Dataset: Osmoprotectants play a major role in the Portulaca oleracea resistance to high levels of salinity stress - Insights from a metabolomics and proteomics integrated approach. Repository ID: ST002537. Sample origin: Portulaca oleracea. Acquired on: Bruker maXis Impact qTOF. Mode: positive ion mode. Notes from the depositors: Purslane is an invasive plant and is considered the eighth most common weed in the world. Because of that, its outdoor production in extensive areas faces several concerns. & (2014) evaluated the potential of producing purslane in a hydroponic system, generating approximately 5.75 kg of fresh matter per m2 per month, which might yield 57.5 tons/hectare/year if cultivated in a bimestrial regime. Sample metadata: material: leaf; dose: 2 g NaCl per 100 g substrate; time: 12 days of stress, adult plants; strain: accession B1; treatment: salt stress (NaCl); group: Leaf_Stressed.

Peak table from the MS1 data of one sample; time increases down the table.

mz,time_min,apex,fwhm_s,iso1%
512.415,0.98,7.5e2,8,-
858.745,0.99,1.0e3,3,-
291.267,0.99,9.8e2,12,-
499.317,0.99,8.5e2,9,-
331.002,0.99,7.8e2,5,-
520.331,0.99,7.5e2,4,-
420.222,1.00,1.5e3,3,-
322.915,1.00,1.4e3,16,-
309.073,1.00,1.3e3,2,-
439.230,1.00,1.3e3,4,-
700.839,1.00,7.9e2,3,-
393.188,1.01,1.2e3,3,-
331.173,1.01,1.2e3,2,-
323.089,1.01,9.6e2,2,-
461.362,1.01,9.6e2,14,-
752.036,1.01,7.3e2,8,-
384.176,1.02,1.3e3,4,-
357.143,1.02,1.1e3,3,-
342.227,1.03,1.0e3,5,-
896.639,1.03,8.3e2,9,100
359.317,1.03,7.9e2,6,-
433.330,1.03,7.8e2,11,-
867.620,1.03,8.9e2,12,-
371.100,1.03,7.9e2,3,-
326.886,1.04,7.6e2,7,-
372.886,1.05,1.1e3,21,-
1222.990,1.05,9.9e2,9,-
1040.575,1.06,9.3e2,5,-
471.795,1.07,1.1e3,10,-
489.807,1.07,8.9e2,7,-
725.560,1.07,8.6e2,7,-
780.555,1.07,7.6e2,3,-
681.492,1.08,7.8e2,7,-
983.702,1.08,7.6e2,4,-
306.894,1.09,8.8e2,7,-
700.841,1.09,7.4e2,3,-
299.873,1.10,1.1e3,11,-
311.185,1.10,9.5e2,3,-
330.845,1.10,7.3e2,5,-
335.165,1.11,8.5e2,4,-
839.098,1.11,8.3e2,13,-
406.328,1.11,8.0e2,6,-
357.148,1.12,1.5e3,3,-
291.195,1.12,1.3e3,7,-
313.852,1.12,7.3e2,7,-
909.479,1.13,1.2e3,4,-
330.176,1.13,8.3e2,3,-
316.284,1.13,7.5e2,4,-
907.466,1.13,8.8e2,4,-
920.520,1.13,8.6e2,4,-
1082.570,1.13,8.1e2,3,118
720.189,1.13,7.8e2,3,-
661.814,1.13,7.2e2,3,-
349.181,1.14,1.3e3,4,-
939.489,1.14,1.0e3,2,-
838.597,1.14,9.7e2,6,-
694.400,1.14,8.1e2,2,-
432.279,1.14,7.8e2,4,-
699.355,1.15,1.1e3,3,-
353.266,1.15,1.1e3,8,-
910.483,1.15,8.2e2,3,-
739.535,1.15,8.0e2,6,-
751.535,1.15,7.8e2,17,-
1076.896,1.16,1.2e3,4,130
293.282,1.17,8.9e2,10,-
371.163,1.18,1.2e3,4,-
343.296,1.18,1.0e3,3,-
313.274,1.18,8.7e2,7,-
778.230,1.18,7.5e2,4,-
424.362,1.18,1.2e3,12,-
509.848,1.19,1.1e3,18,-
436.278,1.19,1.0e3,17,-
297.242,1.19,9.7e2,7,-
315.190,1.19,7.8e2,3,-
532.347,1.20,1.1e3,3,-
896.640,1.20,8.3e2,11,-
359.314,1.21,8.4e2,11,-
377.327,1.21,7.4e2,5,-
758.468,1.22,1.4e3,4,-
765.429,1.22,1.3e3,5,-
619.435,1.22,1.0e3,6,-
306.893,1.22,9.8e2,16,-
793.413,1.23,1.3e3,4,-
354.275,1.23,1.1e3,2,-
556.440,1.23,7.7e2,4,-
761.387,1.23,1.2e3,5,-
618.427,1.23,1.1e3,12,-
1023.067,1.23,1.1e3,4,-
925.661,1.23,1.0e3,13,-
512.415,1.23,9.1e2,9,-
1023.316,1.23,8.1e2,4,-
1018.809,1.24,8.8e2,4,-
363.310,1.24,8.6e2,8,-
327.079,1.24,7.9e2,5,-
746.415,1.25,1.3e3,5,-
295.224,1.25,1.1e3,6,-
779.452,1.26,1.4e3,9,-
674.462,1.26,9.8e2,3,-
1222.989,1.26,9.3e2,8,-
1039.582,1.26,9.1e2,3,-
838.600,1.26,8.6e2,8,-
291.267,1.26,7.3e2,9,-
695.390,1.27,1.3e3,3,-
615.404,1.27,1.3e3,18,-
725.563,1.27,8.2e2,3,-
926.163,1.28,1.2e3,24,-
383.259,1.28,8.0e2,8,-
632.406,1.28,7.9e2,8,-
664.464,1.28,7.8e2,11,-
809.578,1.28,7.6e2,3,-
744.487,1.28,1.3e3,4,-
1040.084,1.28,1.2e3,4,-
1521.970,1.28,9.0e2,19,-
382.301,1.28,7.2e2,3,-
774.496,1.29,1.4e3,7,56
728.449,1.29,9.5e2,4,-
633.411,1.29,9.1e2,4,-
778.231,1.29,8.6e2,3,-
620.437,1.29,8.4e2,4,-
512.415,1.29,8.2e2,3,-
502.316,1.30,1.4e3,4,-
539.319,1.30,1.1e3,4,-
897.141,1.30,9.3e2,12,-
868.120,1.30,8.4e2,5,-
498.830,1.30,8.2e2,5,-
337.201,1.31,1.2e3,4,-
424.896,1.31,8.2e2,9,-
452.393,1.31,7.7e2,4,-
340.258,1.31,7.5e2,12,-
488.356,1.32,1.1e3,2,-
313.852,1.32,8.7e2,10,-
389.908,1.32,8.1e2,6,-
839.098,1.32,7.7e2,2,-
371.228,1.33,9.2e2,23,-
331.217,1.33,1.5e3,3,-
295.921,1.33,1.3e3,19,-
410.276,1.33,9.6e2,7,-
661.814,1.33,9.1e2,4,-
526.430,1.33,7.2e2,8,-
336.326,1.34,1.4e3,5,-
331.922,1.34,1.0e3,11,-
406.329,1.34,8.5e2,5,-
461.363,1.34,7.7e2,20,-
549.406,1.35,1.1e3,5,-
616.407,1.35,9.8e2,7,-
376.318,1.35,9.3e2,3,-
308.191,1.36,7.3e2,3,-
299.258,1.37,1.4e3,4,-
490.860,1.37,1.3e3,33,-
373.933,1.37,1.0e3,53,-
732.478,1.37,8.9e2,3,-
739.537,1.37,7.7e2,9,-
639.381,1.38,1.3e3,8,-
717.419,1.38,1.2e3,5,-
339.252,1.38,9.4e2,2,-
730.460,1.38,8.2e2,2,-
635.454,1.38,1.3e3,6,-
566.410,1.38,9.7e2,9,-
354.284,1.38,7.5e2,5,-
954.683,1.39,1.1e3,7,-
743.434,1.39,1.0e3,2,-
897.141,1.39,9.1e2,7,-
522.355,1.40,1.4e3,7,-
431.243,1.40,8.4e2,18,-
587.357,1.41,1.1e3,77,-
352.321,1.42,1.2e3,7,-
496.338,1.42,1.0e3,4,-
415.269,1.42,9.2e2,5,-
1222.991,1.42,8.4e2,13,-
458.347,1.43,1.4e3,5,-
397.295,1.43,9.3e2,4,-
299.221,1.43,1.3e3,3,-
470.332,1.43,1.3e3,44,-
955.184,1.43,1.1e3,10,-
867.618,1.43,7.8e2,6,-
376.269,1.44,9.8e2,3,-
620.809,1.44,9.2e2,3,-
925.660,1.44,8.2e2,14,-
308.192,1.45,7.5e2,5,-
604.439,1.45,7.3e2,5,-
781.057,1.46,9.5e2,6,-
369.383,1.46,9.5e2,4,-
512.415,1.47,9.4e2,7,-
839.098,1.47,8.1e2,6,-
968.593,1.47,7.2e2,2,-
337.306,1.49,1.1e3,3,-
362.865,1.49,9.0e2,3,-
300.895,1.50,8.7e2,8,-
831.521,1.50,8.0e2,12,-
700.841,1.50,7.8e2,10,-
468.388,1.51,9.2e2,16,-
614.483,1.51,7.9e2,6,-
337.306,1.52,1.1e3,3,-
526.430,1.52,1.0e3,14,-
681.494,1.52,9.1e2,23,68
510.355,1.53,1.2e3,6,-
570.456,1.53,1.0e3,8,-
926.162,1.53,8.9e2,28,-
438.379,1.53,1.4e3,15,-
663.453,1.53,1.1e3,40,-
